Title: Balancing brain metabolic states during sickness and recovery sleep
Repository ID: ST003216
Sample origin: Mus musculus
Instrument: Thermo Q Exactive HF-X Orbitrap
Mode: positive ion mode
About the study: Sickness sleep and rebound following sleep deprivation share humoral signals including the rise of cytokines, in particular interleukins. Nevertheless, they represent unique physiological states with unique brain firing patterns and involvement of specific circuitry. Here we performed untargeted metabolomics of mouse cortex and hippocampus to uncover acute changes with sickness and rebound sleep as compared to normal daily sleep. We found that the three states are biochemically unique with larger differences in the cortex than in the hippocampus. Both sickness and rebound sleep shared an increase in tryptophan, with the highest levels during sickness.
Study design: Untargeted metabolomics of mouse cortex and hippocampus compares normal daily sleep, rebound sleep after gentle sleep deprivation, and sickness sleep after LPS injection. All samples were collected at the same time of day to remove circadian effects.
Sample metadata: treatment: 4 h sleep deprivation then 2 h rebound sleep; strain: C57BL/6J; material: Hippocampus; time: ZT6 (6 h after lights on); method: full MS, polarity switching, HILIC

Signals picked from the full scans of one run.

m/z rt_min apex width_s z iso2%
710.5063 10.80 7.0e5 17 - -
828.0880 10.80 6.4e5 19 - -
269.0765 10.80 5.8e5 8 - -
621.3179 10.82 2.4e6 7 - -
709.7903 10.82 1.9e6 12 - -
187.0002 10.82 1.5e6 7 - -
95.9963 10.82 1.4e6 6 - -
710.3625 10.82 1.3e6 10 - -
621.6938 10.82 1.3e6 6 - -
362.9639 10.82 6.3e5 6 - -
621.9436 10.82 5.4e5 9 - -
306.0947 10.82 5.1e5 7 - -
249.0717 10.82 3.1e5 10 - -
239.9669 10.84 2.6e6 22 - -
352.8798 10.84 2.2e6 14 - -
140.0107 10.84 1.3e6 16 - -
643.4379 10.84 7.9e5 9 - -
123.0402 10.84 6.7e5 126 - -
902.7951 10.84 6.2e5 18 - -
102.0913 10.84 6.2e5 102 - -
314.9436 10.84 5.9e5 14 - -
148.0968 10.84 4.7e5 4 - -
251.0464 10.84 4.5e5 41 - -
710.6502 10.84 4.1e5 9 - -
415.9307 10.86 3.2e6 13 - -
194.9817 10.86 1.9e6 13 - -
88.1120 10.86 1.5e6 91 - -
132.2229 10.86 8.1e5 11 - -
735.2134 10.86 7.3e5 10 - -
276.1955 10.86 6.4e5 385 - -
195.1227 10.86 6.0e5 12 - -
220.0020 10.86 5.3e5 21 - -
259.9751 10.86 5.1e5 14 - -
450.8789 10.86 4.1e5 9 - -
316.9391 10.86 3.3e5 17 - -
88.2322 10.87 5.6e6 13 - -
550.8680 10.87 4.6e6 13 1 -
88.2331 10.87 4.0e6 13 - -
374.9042 10.87 3.8e6 12 1 13
621.1926 10.87 2.9e6 6 - -
726.8311 10.87 1.8e6 12 - -
643.3136 10.87 1.1e6 9 - -
585.8163 10.87 7.5e5 10 - -
735.0709 10.87 7.4e5 8 - -
97.0049 10.87 6.7e5 18 - -
176.2883 10.87 6.2e5 10 - -
132.2244 10.87 5.8e5 11 - -
584.8181 10.87 4.6e5 10 - -
417.9283 10.87 4.4e5 10 - -
414.8479 10.87 4.4e5 10 - -
538.1625 10.87 4.2e5 9 - -
78.3172 10.87 3.9e5 11 - -
241.9644 10.87 3.8e5 17 - -
78.9937 10.87 3.7e5 10 - -
195.0011 10.89 4.4e6 19 - -
193.9935 10.89 3.3e6 12 - -
257.9774 10.89 2.7e6 20 - -
392.9146 10.89 1.8e6 12 - -
194.9946 10.89 1.4e6 19 - -
193.9907 10.89 1.1e6 11 - -
315.9414 10.89 8.9e5 14 - -
409.8523 10.89 7.1e5 12 - -
721.8887 10.89 6.3e5 12 - -
709.6461 10.89 6.1e5 15 - -
273.9171 10.89 5.7e5 14 - -
193.9822 10.89 5.0e5 14 - -
119.0855 10.89 4.4e5 183 - -
80.9729 10.89 3.3e5 10 - -
135.0804 10.89 3.0e5 45 - -
196.0019 10.91 4.7e6 18 - -
376.8928 10.91 2.7e6 19 - -
194.0019 10.91 2.7e6 16 1 -
352.9453 10.91 2.6e6 16 - -
282.9910 10.91 1.1e6 17 - -
760.3519 10.91 1.0e6 10 - -
352.9549 10.91 9.7e5 10 - -
194.0068 10.91 8.9e5 12 - -
429.0883 10.91 6.6e5 10 - -
140.9496 10.91 5.2e5 10 - -
78.3165 10.91 4.9e5 9 - -
886.9100 10.91 4.6e5 7 - -
193.2143 10.91 3.4e5 16 - -
176.9604 10.93 1.0e6 14 - -
728.8209 10.93 8.7e5 9 - -
545.9252 10.93 8.4e5 14 - -
238.0377 10.93 8.2e5 9 - -
291.0820 10.93 5.4e5 9 - -
277.1027 10.93 5.4e5 8 - -
351.0143 10.93 3.6e5 19 - -
354.8712 10.93 3.5e5 9 - -
172.0967 10.93 3.3e5 366 - -
117.0909 10.93 3.1e5 42 - -
176.9772 10.95 3.6e6 14 - -
194.0030 10.95 3.0e6 14 - -
552.8562 10.95 1.9e6 14 - -
194.0045 10.95 1.4e6 16 - -
177.0134 10.95 9.5e5 19 - -
734.9271 10.95 7.4e5 11 - -
714.5570 10.95 7.1e5 7 - -
613.1585 10.97 1.8e6 9 1 -
621.5683 10.97 1.6e6 26 - -
308.0808 10.97 1.2e6 9 - -
281.9940 10.97 9.8e5 16 - -
391.2838 10.97 4.5e5 128 - -
735.3576 10.97 4.1e5 7 - -
164.0668 10.97 3.4e5 18 - -
572.8150 10.97 3.2e5 6 - -
176.9534 10.99 3.5e6 7 - -
152.1280 10.99 1.9e6 543 - -
176.9585 10.99 1.1e6 14 - -
176.9821 10.99 1.0e6 11 - -
176.9292 10.99 8.3e5 17 - -
393.9195 10.99 7.4e5 19 - -
194.0129 10.99 4.4e5 23 - -
78.9940 10.99 3.6e5 9 - -
352.8956 10.99 3.4e5 11 - -
207.1239 10.99 3.3e5 53 - -
80.9731 10.99 3.1e5 14 - -
714.7258 11.00 1.1e6 6 - -
827.9213 11.00 7.1e5 6 - -
410.9458 11.00 4.1e5 18 - -
694.7843 11.00 3.5e5 10 - -
176.9674 11.02 4.2e6 18 - -
176.9784 11.02 1.5e6 8 - -
109.0760 11.04 1.1e6 13 - -
177.6575 11.04 6.5e5 8 - -
212.0893 11.04 5.7e5 30 - -
247.1664 11.04 4.0e5 22 - -
193.9837 11.04 3.5e5 10 - -
621.8184 11.06 6.5e5 8 - -
245.0766 11.06 4.5e5 9 - -
447.1162 11.06 3.3e5 25 - -
621.3175 11.08 2.5e6 11 - -
734.9271 11.08 7.0e5 4 - -
280.1620 11.08 4.1e5 69 - -
373.5524 11.08 3.7e5 7 - -
828.5893 11.08 3.1e5 13 - -
126.1025 11.10 3.4e6 14 1 -
260.1965 11.10 2.9e6 11 1 -
263.0870 11.10 1.3e6 8 - -
194.0146 11.10 3.2e5 16 - -
176.9532 11.12 2.3e6 11 - -
709.6464 11.12 7.7e5 18 - -
249.0713 11.12 6.0e5 9 - -
538.1618 11.12 3.2e5 17 - -
130.0498 11.13 5.7e6 21 - -
163.0752 11.13 4.9e5 134 - -
212.1202 11.13 3.9e5 67 - -
176.9902 11.15 3.1e6 23 - -
212.1006 11.15 4.8e5 11 - -
213.0944 11.15 4.8e5 29 - -
194.0064 11.15 4.6e5 18 - -
172.1160 11.15 2.9e5 35 - -
779.5186 11.17 4.8e5 6 - -
90.0913 11.17 4.7e5 27 - -
171.1490 11.17 3.2e5 17 - -
659.8237 11.19 8.5e5 11 - -
259.9662 11.19 4.4e5 114 - -
375.2232 11.19 3.2e5 9 - -
205.1545 11.21 1.3e6 11 1 -
212.1008 11.21 4.9e5 18 - -
188.1154 11.23 1.5e6 9 - -
104.0705 11.25 5.7e6 37 - -
352.9222 11.25 9.8e5 26 - -
104.1149 11.25 8.1e5 4 - -
95.9966 11.25 6.7e5 6 - -
212.0888 11.25 5.1e5 22 - -
659.9775 11.25 4.5e5 4 - -
828.0874 11.25 4.4e5 16 3 -
612.6221 11.25 4.4e5 10 - -
194.0843 11.26 4.2e6 35 - -
128.1069 11.26 2.8e6 103 - -
104.0979 11.26 1.4e6 9 - -
74.0963 11.26 5.6e5 128 - -
714.8916 11.26 5.4e5 23 - -
135.1015 11.28 3.5e6 107 1 -
124.0869 11.28 2.5e6 65 - -
104.1152 11.28 1.4e6 6 - -
176.9505 11.28 8.2e5 16 - -
714.6406 11.28 6.8e5 16 3 -
714.8078 11.28 6.4e5 21 - -
828.2541 11.28 5.4e5 15 - -
104.1036 11.28 5.1e5 11 - -
114.0549 11.28 3.2e5 8 - -
352.9475 11.30 8.7e5 35 - -
104.1105 11.30 5.5e5 6 - -
101.0709 11.30 3.0e5 27 - -
444.0309 11.32 3.3e6 9 1 -
95.9965 11.32 6.9e5 16 - -
619.9947 11.32 6.6e5 9 - -
659.9009 11.32 6.3e5 11 - -
148.0967 11.32 3.7e5 21 - -
131.0531 11.32 3.4e5 15 - -
735.0709 11.32 3.1e5 9 - -
152.0565 11.32 3.0e5 7 - -
210.0606 11.34 3.3e6 3 - -
612.6939 11.36 7.2e5 10 - -
195.9769 11.36 6.1e5 40 - -
178.9503 11.36 2.9e5 20 - -
659.7462 11.38 7.1e5 19 - -
